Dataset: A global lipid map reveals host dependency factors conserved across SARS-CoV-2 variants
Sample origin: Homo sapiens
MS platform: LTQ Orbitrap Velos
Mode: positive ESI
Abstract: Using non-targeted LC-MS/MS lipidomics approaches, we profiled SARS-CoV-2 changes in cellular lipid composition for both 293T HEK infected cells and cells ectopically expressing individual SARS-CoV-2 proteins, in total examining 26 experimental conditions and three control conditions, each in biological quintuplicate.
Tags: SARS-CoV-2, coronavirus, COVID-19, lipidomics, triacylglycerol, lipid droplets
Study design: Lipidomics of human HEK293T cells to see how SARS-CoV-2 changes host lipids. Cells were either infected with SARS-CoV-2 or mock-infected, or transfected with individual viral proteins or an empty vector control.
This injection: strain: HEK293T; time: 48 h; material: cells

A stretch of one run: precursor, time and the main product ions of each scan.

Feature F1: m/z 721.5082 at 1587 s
strong (>30%): 184.0370 702.6856 703.6936
medium (5-30%): 184.9403 397.3095 437.2197 457.3874 465.3314 554.5350 577.5295 580.6843 595.4648 597.5792 609.7159 623.4560 639.7061 651.6821 661.5019 663.5148 665.6480 685.5666 687.6222

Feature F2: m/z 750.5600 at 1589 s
strong (>30%): 364.3315 626.7094 663.4200 692.5768 707.7019 731.7720 732.7823
medium (5-30%): 184.0398 387.3654 390.3525 479.4015 493.5758 496.3271 522.8618 607.1625 609.7261 652.8132 665.6191 668.0455 693.5941 715.7784 733.6772

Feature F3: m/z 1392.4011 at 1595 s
strong (>30%): 1253.1929 1375.0211
medium (5-30%): 816.6733 872.4902 936.4785 1029.3481 1305.1274 1327.4401 1331.8569 1340.2845 1342.3534 1376.3130
weak (<5%): 1108.7897

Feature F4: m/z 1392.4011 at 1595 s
strong (>30%): 723.7252 1294.1223 1332.0721 1344.2183 1365.2397 1372.1863 1374.2135 1375.2865
medium (5-30%): 1133.7172 1234.6774 1345.8993 1357.2545

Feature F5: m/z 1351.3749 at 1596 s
strong (>30%): 830.7017 1086.2039 1143.5480 1188.1426 1219.8173 1320.1322 1322.2881 1334.0405 1343.2974
medium (5-30%): 701.5264 731.5954 904.2444 1050.8333 1112.4463 1256.2887 1292.2971 1294.1560 1306.0830 1335.1909
weak (<5%): 1301.9397

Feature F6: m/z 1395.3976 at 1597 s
strong (>30%): 740.7598 1249.3354 1328.7443 1335.5966 1377.1150 1378.3245
medium (5-30%): 698.4675 788.7388 872.5082 894.7828 911.9312 938.9542 1075.3029 1228.1522 1262.7570 1344.5510 1349.2831

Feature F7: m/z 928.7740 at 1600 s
strong (>30%): 910.6560
medium (5-30%): 476.4131 504.4618 522.4598 615.4703 628.5018 631.5647 643.7449 646.5914 664.6367 671.5867 672.6392 676.7128 690.5972 745.8200 796.7769 830.5982 846.9000 868.8043 870.5652 911.6299
weak (<5%): 743.7797

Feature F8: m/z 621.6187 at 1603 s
strong (>30%): 141.1183 155.1335 169.1046 183.1192 225.2090 253.2355 281.3483 291.3316 297.1604 309.3594 338.3219 353.4356 365.2997 381.3640 603.5826
medium (5-30%): 197.1032 239.1607 347.4240 537.5491 561.3763 602.6581 604.6904

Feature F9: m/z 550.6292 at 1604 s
strong (>30%): 550.6295
medium (5-30%): 549.5237 550.5421
weak (<5%): 550.4650

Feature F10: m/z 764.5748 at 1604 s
strong (>30%): 745.6730 746.6362
medium (5-30%): 380.3995 385.3362 465.4550 493.4970 519.2294 521.5072 579.6230 622.6649 623.5560 663.3967 682.6633 696.1077 701.6897 704.6234 706.6779 721.8008 722.8282 729.7552 736.8309 747.6320

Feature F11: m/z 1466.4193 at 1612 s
strong (>30%): 889.5404 1150.0797 1188.4895 1424.0912 1448.3478
medium (5-30%): 589.4866 602.8691 824.5457 877.6548 901.5155 905.5035 1185.7097 1406.4734 1408.5875 1423.1422
weak (<5%): 873.6886 891.6274 1212.5435 1312.2544

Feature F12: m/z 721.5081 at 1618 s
strong (>30%): 184.0486 437.3184 663.6923 703.0198 703.6924
medium (5-30%): 235.2303 338.3919 364.3735 397.3329 465.3351 483.3313 595.6816 607.9510 623.8459 636.8300 637.7368 638.9323 653.1949 661.4812 662.5318 685.7298 704.5419

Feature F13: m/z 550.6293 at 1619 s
strong (>30%): 550.6296
medium (5-30%): 549.5239 550.5412
weak (<5%): 550.4643

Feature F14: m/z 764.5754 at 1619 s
strong (>30%): 493.5596 623.4773 745.8140 746.6913
medium (5-30%): 184.1225 479.7527 498.1995 511.3524 519.6597 597.6408 652.8090 663.6105 679.6600 682.3970 704.6746 705.8914 722.6365 728.6451 729.7921 734.2319 736.6383 747.7391

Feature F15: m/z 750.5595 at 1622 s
strong (>30%): 184.0282 364.3298 626.6503 663.4604 665.4554 692.5141 707.5740 731.8940 732.7844
medium (5-30%): 387.3456 392.2354 484.5176 583.5403 605.7960 607.3602 632.3491 652.4259 668.3679 689.5538 690.4136 700.6562 706.2455

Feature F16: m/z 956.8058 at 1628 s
strong (>30%): 478.3579 657.4702 658.5251 671.7834 699.6522 700.5862 718.7636 896.8302 910.8029 938.9197
medium (5-30%): 496.3752 645.0990 672.6265 674.4562 771.7953 773.8556 880.7075 882.7513 895.8260 898.1210 937.9438 939.8081

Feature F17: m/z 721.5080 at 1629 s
strong (>30%): 184.1576 663.6094 702.8624 703.7681
medium (5-30%): 185.1266 301.3703 365.4336 397.3690 437.3950 554.6073 567.8804 597.5256 609.6362 619.5580 623.4688 637.8628 639.3719 651.7271 660.9958 661.6123 664.6589 704.7349

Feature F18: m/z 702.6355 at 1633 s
strong (>30%): 339.3929 364.2307 684.7919 685.6959
medium (5-30%): 246.1857 292.3113 342.3542 390.2308 392.3029 415.3776 423.3446 503.3358 576.5948 588.6033 615.8463 617.5337 620.3030 632.6598 643.5587 646.2326 683.8408
weak (<5%): 642.6276

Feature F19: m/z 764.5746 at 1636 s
strong (>30%): 706.6202 746.7074
medium (5-30%): 493.4865 663.4617 707.4962 721.9077 745.8207 747.6758
weak (<5%): 416.7874 479.4044 521.4167 547.5661 579.4088 597.1931 600.5117 623.4978 640.5479 679.4512 682.2625 690.9949 729.8082 749.4684

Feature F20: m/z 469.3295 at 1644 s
strong (>30%): 329.2283
medium (5-30%): 387.2370 409.2368 411.1746 450.4732 451.4612 452.4958
weak (<5%): 184.1957 241.0336 299.1245 343.3170 357.3995 371.4433 381.2776 399.4082 427.3762 460.7478

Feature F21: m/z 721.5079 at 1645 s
strong (>30%): 184.0768 301.3255 397.3252 663.5154 703.7034
medium (5-30%): 382.2260 437.3632 453.4188 454.4025 455.2199 481.5344 511.4946 554.6451 578.7806 623.4982 653.9211 660.8769 661.6307 680.1198 689.1066 702.8020 704.7001

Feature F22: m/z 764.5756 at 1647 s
strong (>30%): 663.5128 706.6636 745.7155 746.6036
medium (5-30%): 378.3934 380.3524 493.4514 597.5890 598.6157 612.8152 623.3903 624.7435 666.4963 682.1812 701.6533 704.7126 705.6371 721.7166 728.5433 730.7697 747.6460 748.6686

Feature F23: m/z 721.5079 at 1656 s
strong (>30%): 184.0133 437.1451 665.4788 679.5436 685.4234 703.6920
medium (5-30%): 364.3816 382.3121 426.4420 465.3859 522.1570 565.7000 595.3642 604.6736 605.5087 623.6119 639.5619 651.6501 661.5730 663.5635 702.7125 704.5322

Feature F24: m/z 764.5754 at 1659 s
strong (>30%): 745.7435 746.7696
medium (5-30%): 184.1166 493.5319 507.5272 511.2569 521.5137 552.6511 581.6985 623.6152 663.5702 678.8340 682.5405 704.0948 705.5103 706.7302 721.8231 732.3065 747.6913
weak (<5%): 526.3147 596.6808 730.7015

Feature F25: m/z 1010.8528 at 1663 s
strong (>30%): 746.6451 951.0193 952.0294 992.1491 992.8911
medium (5-30%): 422.6728 504.4078 522.5231 726.9908 728.6910 754.7059 774.5406 795.2829 827.9053 843.9501 898.9907 925.2557 928.8192 950.2951 952.9549 966.0559 993.7642

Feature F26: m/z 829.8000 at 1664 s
strong (>30%): 523.4733 570.5487
medium (5-30%): 95.0857 225.2219 272.2973
weak (<5%): 109.1014 121.1015 123.1171 135.1172 254.2866 299.2588

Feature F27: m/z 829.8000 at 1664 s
strong (>30%): 523.7933 570.6443 571.2867
medium (5-30%): 569.8870 812.6832

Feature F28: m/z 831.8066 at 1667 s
strong (>30%): 570.5885 571.5840 572.5742
medium (5-30%): 523.4768 524.5010 525.4752 814.8572
weak (<5%): 573.5831 574.5156 575.5654 813.7594

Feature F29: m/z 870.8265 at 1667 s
strong (>30%): 569.5331 597.5850 685.7238 703.6238 740.8032 785.7105 786.8222 788.7839 802.8493 810.6504 852.3815 853.0120 853.7707
medium (5-30%): 429.6874 453.2524 527.4401 566.6191 599.3973 622.5220 630.6796 825.2125 831.0700

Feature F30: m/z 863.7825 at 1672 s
strong (>30%): 563.5040 564.5927 592.7074
medium (5-30%): 562.5757 565.4979 575.6061 576.5635 577.7162 590.8047 591.6364 603.5527 604.5986 609.6328 696.6871 740.1212 803.6147 804.2890 845.6612 846.7262
weak (<5%): 607.4367 611.2818 776.6818
